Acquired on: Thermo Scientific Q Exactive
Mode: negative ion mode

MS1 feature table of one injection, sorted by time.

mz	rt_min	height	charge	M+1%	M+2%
195.906	11.33	6.9e4	-	-	-
101.061	11.36	2.1e5	-	-	-
236.953	11.36	6.8e4	-	-	-
116.035	11.36	6.6e4	-	-	-
367.028	11.36	4.2e4	-	-	-
283.998	11.38	6.1e4	-	-	-
225.027	11.38	3.9e4	-	-	-
114.992	11.38	3.6e4	-	-	-
130.061	11.40	7.4e4	-	-	-
85.018	11.40	4.3e4	-	-	-
474.137	11.40	4.1e4	-	-	-
87.027	11.43	3.0e5	-	-	-
247.947	11.43	7.7e4	-	-	-
381.107	11.43	4.5e4	-	-	-
145.030	11.45	3.4e5	-	-	-
359.125	11.45	3.4e5	1	21	-
74.044	11.45	2.7e5	-	-	-
475.134	11.45	1.6e5	-	-	-
145.003	11.45	7.9e4	-	-	-
392.139	11.45	6.7e4	-	-	-
219.010	11.45	6.6e4	-	-	-
135.030	11.45	6.0e4	-	-	-
301.152	11.45	5.2e4	-	-	-
287.090	11.45	4.0e4	-	-	-
207.058	11.47	2.6e5	-	-	-
185.154	11.47	1.7e5	-	-	-
220.950	11.47	1.3e5	-	-	-
110.045	11.47	1.3e5	-	-	-
250.076	11.47	1.2e5	-	-	-
249.069	11.47	8.8e4	-	-	-
407.136	11.47	5.6e4	-	-	-
219.046	11.47	5.5e4	-	-	-
124.040	11.47	4.1e4	-	-	-
92.024	11.47	3.8e4	-	-	-
76.039	11.50	3.0e5	-	-	-
116.112	11.50	2.4e5	-	-	-
130.134	11.50	1.7e5	-	-	-
185.111	11.50	5.7e4	-	-	-
116.969	11.50	4.9e4	-	-	-
156.027	11.52	3.6e5	-	-	-
205.051	11.52	2.3e5	-	-	-
221.157	11.52	2.0e5	-	-	-
248.196	11.52	8.8e4	-	-	-
213.186	11.52	5.8e4	-	-	-
452.160	11.52	5.2e4	-	-	-
545.208	11.52	4.8e4	-	-	-
245.053	11.52	3.8e4	-	-	-
357.110	11.54	1.8e5	-	-	-
131.035	11.54	1.6e5	-	-	-
251.048	11.54	9.9e4	-	-	-
259.077	11.54	6.7e4	-	-	-
130.060	11.54	6.7e4	-	-	-
215.033	11.54	6.1e4	-	-	-
102.019	11.54	4.3e4	-	-	-
124.052	11.54	3.7e4	-	-	-
113.024	11.57	1.5e5	-	-	-
219.010	11.57	1.2e5	-	-	-
130.041	11.57	1.0e5	-	-	-
376.143	11.57	1.0e5	-	-	-
228.082	11.57	9.7e4	-	-	-
185.046	11.57	9.2e4	-	-	-
136.001	11.57	6.7e4	-	-	-
207.031	11.57	4.5e4	-	-	-
316.121	11.57	4.0e4	-	-	-
75.008	11.59	4.2e5	-	-	-
185.105	11.59	1.7e5	-	-	-
413.116	11.59	7.3e4	-	-	-
266.076	11.59	7.0e4	-	-	-
156.067	11.59	6.8e4	-	-	-
168.072	11.59	5.1e4	-	-	-
114.016	11.59	5.0e4	-	-	-
168.070	11.59	5.0e4	-	-	-
123.005	11.61	2.7e5	-	-	-
166.996	11.61	2.6e5	-	-	-
105.003	11.61	2.2e5	-	-	-
158.034	11.61	1.7e5	-	-	-
183.993	11.61	1.7e5	-	-	-
148.997	11.61	1.6e5	-	-	-
563.230	11.61	1.3e5	-	-	-
116.035	11.61	6.7e4	-	-	-
195.051	11.61	6.6e4	-	-	-
89.016	11.61	6.4e4	-	-	-
353.150	11.61	5.9e4	-	-	-
89.991	11.61	5.7e4	-	-	-
564.234	11.64	4.0e5	-	-	-
377.139	11.64	3.5e5	-	-	-
123.092	11.64	2.8e5	-	-	-
186.077	11.64	2.7e5	-	-	-
316.171	11.64	2.5e5	-	-	-
88.040	11.64	2.2e5	-	-	-
373.126	11.64	1.9e5	-	-	-
76.028	11.64	1.7e5	-	-	-
86.051	11.64	1.3e5	-	-	-
71.014	11.64	1.3e5	-	-	-
151.059	11.64	1.2e5	-	-	-
567.234	11.64	1.0e5	-	-	-
230.078	11.64	9.4e4	-	-	-
248.973	11.64	8.3e4	-	-	-
121.032	11.64	8.2e4	-	-	-
75.063	11.64	6.8e4	-	-	-
138.067	11.64	6.5e4	-	-	-
378.382	11.64	6.2e4	-	-	-
377.912	11.64	5.5e4	-	-	-
350.155	11.64	5.2e4	-	-	-
147.048	11.64	4.9e4	-	-	-
135.048	11.66	3.6e5	-	-	-
309.132	11.66	3.6e5	-	-	-
211.073	11.66	3.3e5	-	-	-
134.047	11.66	3.3e5	-	-	-
102.046	11.66	3.2e5	-	-	-
145.030	11.66	3.1e5	-	-	-
120.057	11.66	2.8e5	-	-	-
379.380	11.66	2.7e5	-	-	-
371.387	11.66	2.6e5	-	-	-
153.059	11.66	2.6e5	-	-	-
317.118	11.66	2.1e5	-	-	-
174.038	11.66	2.0e5	-	-	-
125.053	11.66	1.9e5	-	-	-
158.939	11.66	1.7e5	-	-	-
99.027	11.66	1.5e5	-	-	-
161.046	11.66	1.2e5	-	-	-
265.148	11.66	1.0e5	-	-	-
365.147	11.66	1.0e5	-	-	-
269.059	11.66	1.0e5	-	-	-
311.169	11.66	9.9e4	-	-	-
343.075	11.66	8.6e4	-	-	-
378.385	11.66	6.7e4	-	-	-
326.111	11.66	6.5e4	-	-	-
308.129	11.66	6.4e4	-	-	-
182.066	11.66	6.4e4	-	-	-
297.153	11.66	6.2e4	-	-	-
579.226	11.66	6.1e4	-	-	-
128.005	11.66	6.0e4	-	-	-
121.042	11.66	5.5e4	-	-	-
223.157	11.66	4.6e4	-	-	-
156.078	11.66	3.9e4	-	-	-
378.377	11.66	3.6e4	-	-	-
232.077	11.68	3.7e5	-	-	-
169.070	11.68	2.8e5	-	-	-
243.091	11.68	2.6e5	-	-	-
110.045	11.68	2.5e5	-	-	-
104.062	11.68	2.3e5	-	-	-
379.384	11.68	2.2e5	-	-	-
371.391	11.68	1.9e5	-	-	-
365.140	11.68	1.8e5	-	-	-
430.178	11.68	1.7e5	-	-	-
619.244	11.68	1.5e5	-	-	-
210.076	11.68	1.3e5	-	-	-
275.108	11.68	1.0e5	-	-	-
130.135	11.68	9.8e4	-	-	-
334.128	11.68	9.3e4	-	-	-
325.184	11.68	9.1e4	-	-	-
95.976	11.68	8.5e4	-	-	-
377.916	11.68	6.6e4	-	-	-
377.908	11.68	4.8e4	-	-	-
369.153	11.71	3.5e5	-	-	-
117.033	11.71	3.1e5	-	-	-
453.163	11.71	2.9e5	-	-	-
370.931	11.71	2.6e5	-	-	-
239.077	11.71	2.4e5	-	-	-
433.160	11.71	1.7e5	-	-	-
278.118	11.71	1.1e5	-	-	-
121.033	11.71	9.4e4	-	-	-
152.056	11.71	8.9e4	-	-	-
331.114	11.71	8.7e4	-	-	-
225.054	11.71	8.3e4	-	-	-
247.077	11.71	7.9e4	-	-	-
326.097	11.71	7.3e4	-	-	-
557.244	11.71	7.3e4	-	-	-
222.943	11.71	7.2e4	-	-	-
116.026	11.71	7.0e4	-	-	-
223.155	11.71	6.5e4	-	-	-
243.972	11.71	6.1e4	-	-	-
455.142	11.71	5.0e4	-	-	-
393.142	11.73	4.0e5	-	-	-
118.001	11.73	3.4e5	-	-	-
118.083	11.73	3.3e5	-	-	-
378.913	11.73	2.4e5	-	-	-
77.015	11.73	2.4e5	-	-	-
166.998	11.73	2.1e5	-	-	-
148.998	11.73	1.4e5	-	-	-
372.160	11.73	9.1e4	-	-	-
397.156	11.73	8.2e4	-	-	-
138.056	11.73	7.6e4	-	-	-
343.066	11.73	7.4e4	-	-	-
248.198	11.73	5.4e4	-	-	-
331.097	11.73	5.4e4	-	-	-
232.085	11.73	5.4e4	-	-	-
409.116	11.73	5.2e4	-	-	-
167.997	11.73	5.1e4	-	-	-
262.070	11.73	4.2e4	-	-	-
201.071	11.75	2.1e5	-	-	-
107.042	11.75	9.8e4	-	-	-
165.059	11.75	8.4e4	-	-	-
269.086	11.75	5.3e4	-	-	-
134.036	11.75	5.2e4	-	-	-
74.031	11.75	4.4e4	-	-	-
136.040	11.75	3.6e4	-	-	-
378.909	11.78	2.9e5	-	-	-
392.139	11.78	1.0e5	-	-	-
130.060	11.78	8.3e4	-	-	-
255.090	11.78	6.0e4	-	-	-
171.066	11.78	5.7e4	-	-	-
136.024	11.78	5.6e4	-	-	-
461.149	11.78	5.1e4	-	-	-
158.082	11.78	4.7e4	-	-	-
227.087	11.80	2.5e5	-	-	-
289.050	11.80	2.3e5	-	-	-
288.054	11.80	7.0e4	-	-	-
328.104	11.80	5.5e4	-	-	-
283.053	11.80	4.0e4	-	-	-
87.020	11.80	3.7e4	-	-	-
114.056	11.82	7.4e4	-	-	-
213.186	11.82	5.5e4	-	-	-
262.123	11.85	1.3e5	-	-	-
116.033	11.85	7.2e4	-	-	-
322.144	11.85	6.2e4	-	-	-
116.972	11.85	6.1e4	-	-	-
113.061	11.85	4.5e4	-	-	-
199.098	11.85	4.0e4	-	-	-
147.039	11.85	3.6e4	-	-	-
140.964	11.87	9.5e4	-	-	-
120.987	11.87	7.2e4	-	-	-
146.025	11.87	6.1e4	-	-	-
183.005	11.87	5.6e4	-	-	-
367.028	11.87	5.5e4	-	-	-
152.047	11.87	4.0e4	-	-	-
244.113	11.89	3.7e5	-	-	-
283.998	11.89	5.4e4	-	-	-
183.061	11.92	8.3e4	-	-	-
135.971	11.92	8.1e4	-	-	-
377.130	11.92	6.0e4	-	-	-
212.068	11.92	5.4e4	-	-	-
125.036	11.92	4.5e4	-	-	-
130.060	11.94	8.5e4	-	-	-
74.016	11.99	4.9e4	-	-	-
103.040	12.01	1.3e5	-	-	-
186.104	12.04	4.7e4	-	-	-
261.067	12.04	4.2e4	-	-	-
243.082	12.04	4.2e4	-	-	-
130.040	12.06	1.2e5	-	-	-
140.963	12.06	9.3e4	-	-	-
91.030	12.06	6.0e4	-	-	-
94.005	12.09	6.9e4	-	-	-
102.970	12.09	5.1e4	-	-	-
160.025	12.11	4.6e4	-	-	-
130.135	12.13	1.0e5	-	-	-
141.071	12.13	8.3e4	-	-	-
381.107	12.13	3.9e4	-	-	-
162.068	12.21	5.5e4	-	-	-
116.035	12.23	6.6e4	-	-	-
285.121	12.26	4.4e4	-	-	-
135.895	12.31	2.0e5	-	-	-
96.970	12.31	1.5e5	-	-	-
132.900	12.31	1.0e5	-	-	-
116.973	12.31	1.0e5	-	-	-
137.892	12.31	6.7e4	-	-	-
119.947	12.31	6.1e4	-	-	-
208.935	12.31	5.1e4	-	-	-
98.967	12.31	4.9e4	-	-	-
118.970	12.31	3.7e4	-	-	-
94.951	12.35	6.4e4	-	-	-
123.989	12.35	6.3e4	-	-	-
115.051	12.43	1.4e5	-	-	-
96.977	12.45	1.4e5	-	-	-
140.963	12.48	9.9e4	-	-	-
116.032	12.48	7.7e4	-	-	-
94.951	12.48	6.5e4	-	-	-
310.935	12.55	3.9e4	-	-	-
246.981	12.58	1.4e5	-	-	-
130.135	12.58	1.0e5	-	-	-
95.010	12.58	6.4e4	-	-	-
182.989	12.58	3.7e4	-	-	-
328.985	12.58	3.7e4	-	-	-
96.985	12.58	3.6e4	-	-	-
204.913	12.60	4.4e4	-	-	-
198.954	12.60	4.4e4	-	-	-
100.986	12.63	9.1e4	-	-	-
95.010	12.63	5.9e4	-	-	-
206.950	12.63	3.6e4	-	-	-
174.955	12.63	3.6e4	-	-	-
188.939	12.65	1.6e5	-	-	-
144.975	12.65	6.6e4	-	-	-
270.943	12.70	1.1e5	-	-	-
286.974	12.70	6.3e4	-	-	-
294.904	12.70	5.7e4	-	-	-
334.897	12.70	3.6e4	-	-	-
181.010	12.72	3.3e5	-	-	-
162.960	12.72	2.6e5	-	-	-
204.971	12.72	2.4e5	-	-	-
228.932	12.72	1.7e5	-	-	-
143.991	12.72	8.2e4	-	-	-
173.957	12.72	4.2e4	-	-	-
101.981	12.72	4.1e4	-	-	-
159.015	12.72	3.7e4	-	-	-
223.020	12.75	1.0e5	-	-	-
154.947	12.77	3.0e5	-	-	-
232.979	12.77	6.0e4	-	-	-
196.994	12.80	1.3e5	-	-	-
285.990	12.85	4.4e4	-	-	-
245.997	12.87	1.1e5	-	-	-
186.021	12.87	3.6e4	-	-	-
297.244	12.87	3.6e4	-	-	-
88.040	12.89	1.9e5	-	-	-
305.079	12.89	1.3e5	-	-	-
303.055	12.89	1.1e5	-	-	-
180.051	12.89	9.8e4	-	-	-
246.042	12.89	8.4e4	-	-	-
176.010	12.89	6.1e4	-	-	-
249.016	12.89	4.8e4	-	-	-
296.009	12.89	4.4e4	-	-	-
180.025	12.89	4.0e4	-	-	-
327.061	12.89	3.9e4	-	-	-
305.138	12.89	3.6e4	-	-	-
282.057	12.92	7.1e4	-	-	-
127.040	12.92	5.2e4	-	-	-
350.122	12.92	4.1e4	-	-	-
222.036	12.94	2.2e5	-	-	-
272.108	12.94	2.1e5	-	-	-
202.033	12.94	1.9e5	-	-	-
294.013	12.94	1.2e5	-	-	-
303.131	12.94	6.8e4	-	-	-
341.094	12.94	6.7e4	-	-	-
363.077	12.94	4.8e4	-	-	-
232.925	12.94	3.9e4	-	-	-
158.043	12.97	3.3e5	-	-	-
292.016	12.97	3.1e5	-	-	-
281.073	12.97	2.6e5	1	10	-
102.056	12.97	2.1e5	-	-	-
168.028	12.97	1.2e5	-	-	-
293.029	12.97	9.7e4	-	-	-
233.992	12.97	9.1e4	-	-	-
287.086	12.97	7.4e4	-	-	-
140.033	12.97	6.8e4	-	-	-
309.068	12.97	6.5e4	-	-	-
422.114	12.97	6.3e4	-	-	-
216.019	12.97	5.6e4	-	-	-
133.051	12.97	5.1e4	-	-	-
353.050	12.97	4.7e4	-	-	-
506.096	12.97	4.2e4	-	-	-
147.946	12.97	4.1e4	-	-	-
235.987	12.97	4.0e4	-	-	-
275.056	12.97	3.9e4	-	-	-
123.902	12.99	3.6e5	-	-	-
119.048	12.99	1.5e5	-	-	-
400.132	12.99	8.8e4	-	-	-
334.063	12.99	8.0e4	-	-	-
127.897	12.99	5.1e4	-	-	-
89.926	12.99	4.9e4	-	-	-
175.061	12.99	4.2e4	-	-	-
276.040	12.99	3.9e4	-	-	-
125.900	13.01	1.7e5	-	-	-
130.040	13.01	1.0e5	-	-	-
116.032	13.01	7.7e4	-	-	-
174.008	13.01	6.8e4	-	-	-
462.115	13.04	2.4e5	-	-	-
197.568	13.04	2.1e5	-	-	-
125.899	13.04	1.2e5	-	-	-
165.042	13.04	5.8e4	-	-	-
99.009	13.04	4.4e4	-	-	-
262.029	13.04	4.0e4	-	-	-
234.976	13.06	1.3e5	-	-	-
242.098	13.06	1.0e5	-	-	-
119.057	13.06	3.8e4	-	-	-
192.911	13.08	3.9e5	-	-	-
133.014	13.08	3.6e5	-	-	-
538.100	13.08	2.2e5	-	-	-
285.002	13.08	1.9e5	-	-	-
259.982	13.08	1.3e5	-	-	-
138.971	13.08	1.2e5	-	-	-
147.030	13.08	1.1e5	-	-	-
140.964	13.08	1.1e5	-	-	-
237.953	13.08	8.2e4	-	-	-
203.056	13.08	7.7e4	-	-	-
116.888	13.08	7.3e4	-	-	-
88.998	13.08	4.3e4	-	-	-
235.974	13.08	3.7e4	-	-	-
129.039	13.11	5.4e4	-	-	-
226.830	13.11	4.3e4	-	-	-
112.040	13.11	4.1e4	-	-	-
261.835	13.13	2.7e5	-	-	-
176.917	13.13	1.6e5	-	-	-
257.845	13.13	1.5e5	-	-	-
98.987	13.13	1.3e5	-	-	-
130.134	13.13	1.2e5	-	-	-
98.924	13.13	1.2e5	-	-	-
180.883	13.13	1.2e5	-	-	-
292.895	13.13	1.0e5	-	-	-
232.883	13.13	9.4e4	-	-	-
203.023	13.13	8.7e4	-	-	-
528.950	13.13	7.9e4	-	-	-
137.892	13.13	7.8e4	-	-	-
254.949	13.13	7.7e4	-	-	-
159.894	13.13	7.5e4	-	-	-
131.071	13.13	7.1e4	-	-	-
198.919	13.13	5.9e4	-	-	-
120.938	13.13	5.4e4	-	-	-
176.933	13.13	5.2e4	-	-	-
144.067	13.13	4.2e4	-	-	-
198.927	13.13	4.2e4	-	-	-
